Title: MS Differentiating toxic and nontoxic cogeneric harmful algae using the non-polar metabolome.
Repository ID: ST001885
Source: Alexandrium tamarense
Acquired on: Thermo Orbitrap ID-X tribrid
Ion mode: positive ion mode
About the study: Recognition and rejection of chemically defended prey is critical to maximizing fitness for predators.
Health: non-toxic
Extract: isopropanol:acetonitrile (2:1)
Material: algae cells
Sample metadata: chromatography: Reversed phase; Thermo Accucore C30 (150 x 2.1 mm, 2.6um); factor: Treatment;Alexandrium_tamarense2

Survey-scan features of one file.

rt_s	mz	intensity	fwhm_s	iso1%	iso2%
479	932.770	7.4e5	6	77	-
479	976.833	7.0e5	5	60	-
480	1774.494	1.2e6	8	61	31
480	975.741	1.1e6	3	64	-
480	1778.446	7.6e5	4	87	54
480	279.159	6.6e5	13	-	-
480	944.770	3.5e6	4	72	-
480	1162.901	1.9e6	8	102	-
480	1187.904	6.3e5	6	-	-
481	1138.901	1.5e6	9	70	-
482	942.840	2.1e6	8	-	-
482	956.855	1.4e6	8	22	-
482	1702.416	1.1e6	4	129	71
482	980.864	1.0e6	4	-	-
483	1600.177	2.9e6	5	91	51
483	898.786	2.1e6	4	-	-
483	1697.460	1.8e6	4	117	69
483	901.726	8.1e5	6	-	-
483	1728.430	7.0e5	3	101	69
483	900.801	5.8e5	3	88	-
483	1671.444	1.2e6	5	96	69
483	1048.833	6.6e5	3	-	-
484	1022.817	3.0e6	4	74	34
484	972.802	1.9e6	5	87	-
484	964.833	1.8e6	4	-	-
484	1500.124	1.7e6	5	114	54
484	822.754	1.5e6	2	-	-
484	852.765	9.0e5	4	60	28
484	990.885	8.4e5	4	76	-
484	1747.476	7.3e5	6	-	-
484	1783.511	6.6e5	3	108	60
484	911.747	6.5e5	4	56	-
484	961.762	2.4e6	4	54	23
484	1040.901	2.3e6	4	73	38
484	1188.917	2.2e6	9	-	-
484	1621.429	1.8e6	4	110	66
484	858.755	1.7e6	6	51	16
484	1748.479	1.4e6	4	86	62
484	978.849	1.2e6	4	73	-
484	984.838	1.0e6	4	74	-
485	1026.885	3.1e6	4	82	30
485	1720.467	1.7e6	4	-	-
485	976.869	1.4e6	4	77	25
485	1626.384	9.7e5	3	88	69
485	832.739	4.2e6	4	76	17
485	1721.467	3.3e6	4	112	-
485	908.770	2.0e6	6	70	27
485	965.836	1.1e6	4	-	-
485	1647.444	1.1e6	5	101	-
485	1733.496	9.8e5	4	104	92
485	1164.916	9.6e5	8	-	-
485	824.761	9.0e5	3	64	90
485	1708.484	8.8e5	3	63	-
485	1595.413	8.7e5	3	87	-
485	173.448	8.1e5	6	-	-
485	836.771	6.0e5	4	85	-
486	797.733	4.9e6	4	19	-
486	1571.413	4.6e6	3	115	67
486	996.802	4.2e6	4	66	-
486	882.755	3.1e6	6	72	17
486	823.758	2.9e6	3	32	20
486	808.754	1.9e6	3	45	24
486	850.786	1.7e6	4	53	-
486	1576.369	1.5e6	3	138	91
486	707.634	1.3e6	4	-	-
486	495.441	1.2e6	3	39	-
486	523.472	1.1e6	6	27	-
486	549.488	9.7e5	4	-	-
486	708.637	9.2e5	4	30	-
486	550.491	6.1e5	3	-	-
486	1158.985	5.9e5	3	104	-
486	773.663	4.6e6	4	53	16
486	1550.353	3.0e6	3	86	52
486	1519.382	2.0e6	3	113	69
486	1189.920	1.5e6	9	-	-
487	928.775	8.5e5	4	54	-
487	1165.920	7.9e5	8	-	-
487	1524.338	7.0e5	3	148	93
488	1477.317	4.0e6	4	89	49
488	1451.301	3.1e6	4	117	52
488	1456.257	1.3e6	3	137	40
488	1482.273	1.3e6	3	101	76
488	1597.427	9.9e5	5	99	64
488	924.802	6.9e5	4	-	-
489	854.760	1.1e6	4	63	-
489	1529.348	2.2e6	3	118	59
489	966.848	2.2e6	5	-	-
489	980.864	1.7e6	5	63	17
489	1090.904	1.1e6	4	109	-
489	1649.457	8.2e5	3	-	-
489	1700.479	8.1e5	4	-	-
489	1674.463	7.3e5	4	-	-
489	1558.304	6.3e5	5	-	-
489	1021.878	5.7e5	4	-	-
490	1553.348	1.8e6	3	108	86
490	873.764	1.8e6	3	22	-
490	1579.364	1.7e6	3	123	54
490	1535.307	1.2e6	3	42	-
490	848.770	1.1e6	4	-	-
490	1534.304	7.7e5	6	-	-
490	756.690	3.9e6	4	48	13
490	1074.848	3.2e6	4	90	36
490	825.694	3.2e6	6	-	-
490	727.638	2.7e6	5	41	-
490	742.675	1.7e6	4	41	-
490	726.643	1.2e6	4	24	95
490	1624.447	1.1e6	5	62	-
490	741.654	1.0e6	4	59	-
490	1069.899	6.2e5	3	-	-
491	1508.288	2.5e6	4	94	62
491	173.449	9.9e5	8	-	-
491	849.774	9.7e5	6	-	-
491	1559.307	6.5e5	5	-	-
491	1053.788	6.2e5	6	66	-
491	721.557	6.1e5	6	-	-
492	826.698	1.8e6	6	33	-
492	894.812	1.5e6	3	76	-
492	1190.932	1.4e6	7	75	-
492	982.822	1.3e6	3	88	-
492	1140.916	8.8e5	14	114	36
492	876.713	7.8e5	6	-	-
492	1202.911	6.1e5	4	118	-
492	958.822	1.4e6	3	80	34
492	1794.485	1.2e6	4	150	-
492	1214.932	1.0e6	9	78	-
492	493.408	8.3e5	4	-	-
492	1089.889	6.4e5	8	-	-
493	1556.367	7.0e5	4	79	-
493	413.266	6.1e5	3	-	-
494	898.786	3.2e6	3	56	-
494	1088.885	8.3e5	10	-	-
495	1100.864	3.2e6	4	59	31
495	972.802	3.0e6	4	67	-
495	954.791	2.4e6	4	55	-
495	1649.460	9.2e5	4	109	-
495	1782.476	9.2e5	3	133	-
495	900.802	3.1e6	5	68	-
495	864.802	1.4e6	3	-	-
495	928.833	1.3e6	4	62	-
495	1706.446	1.1e6	5	158	86
495	573.488	1.1e6	4	35	-
495	1615.196	7.8e5	3	40	-
495	914.817	6.8e5	7	80	-
495	1647.282	6.4e5	4	-	-
495	1805.541	6.3e5	6	-	-
496	1018.880	2.0e6	6	88	34
496	1032.896	1.6e6	6	-	-
496	978.848	1.4e6	5	75	-
496	173.448	1.2e6	6	-	-
496	951.810	9.8e5	4	71	-
496	976.833	6.9e5	4	66	-
496	1854.557	6.4e5	5	89	-
496	913.797	6.1e5	3	-	-
496	856.775	4.0e6	5	63	31
496	1827.538	3.3e6	4	136	80
496	1680.431	1.2e6	6	143	79
496	173.449	1.2e6	4	-	-
496	577.519	9.6e5	4	-	-
496	964.833	8.3e5	4	46	-
496	901.788	6.5e5	6	-	-
497	875.790	2.1e6	7	44	-
497	808.739	1.7e6	6	64	22
497	551.504	9.2e5	4	51	-
497	926.854	7.8e5	4	69	-
497	1801.522	4.6e6	4	127	85
497	928.744	3.5e6	8	36	14
497	1756.462	2.5e6	4	83	51
497	1775.507	2.3e6	3	129	-
497	1806.478	1.1e6	4	113	82
497	953.836	8.8e5	4	-	-
497	1033.899	8.1e5	10	-	-
497	1853.552	8.0e5	5	-	-
497	1699.476	7.3e5	6	127	-
497	1833.497	6.7e5	6	54	-
498	982.871	2.2e6	5	24	-
498	950.818	2.0e6	5	-	-
498	853.717	1.3e6	8	-	-
498	1730.446	1.2e6	5	146	-
498	1166.932	1.1e6	10	98	-
498	1008.838	1.1e6	3	65	-
498	888.802	9.3e5	6	60	-
498	1735.518	7.6e5	3	89	87
498	860.770	6.6e5	2	-	-
498	938.817	5.9e5	4	62	-
499	1152.895	2.5e6	4	69	33
499	782.724	1.2e6	5	73	-
499	940.833	9.9e5	5	-	-
499	1091.904	5.8e5	13	-	-
499	1216.948	1.7e6	9	93	43
499	959.826	1.1e6	3	-	-
499	793.784	9.6e5	3	-	-
499	893.902	7.5e5	3	72	21
499	952.833	6.9e5	5	-	-
499	1050.849	6.5e5	4	-	-
500	908.807	3.8e6	4	78	27
500	879.885	1.3e6	3	56	-
500	958.822	1.1e6	6	-	-
500	792.781	1.0e6	4	-	-
500	978.885	5.9e5	4	85	-
500	1193.951	1.1e6	8	-	-
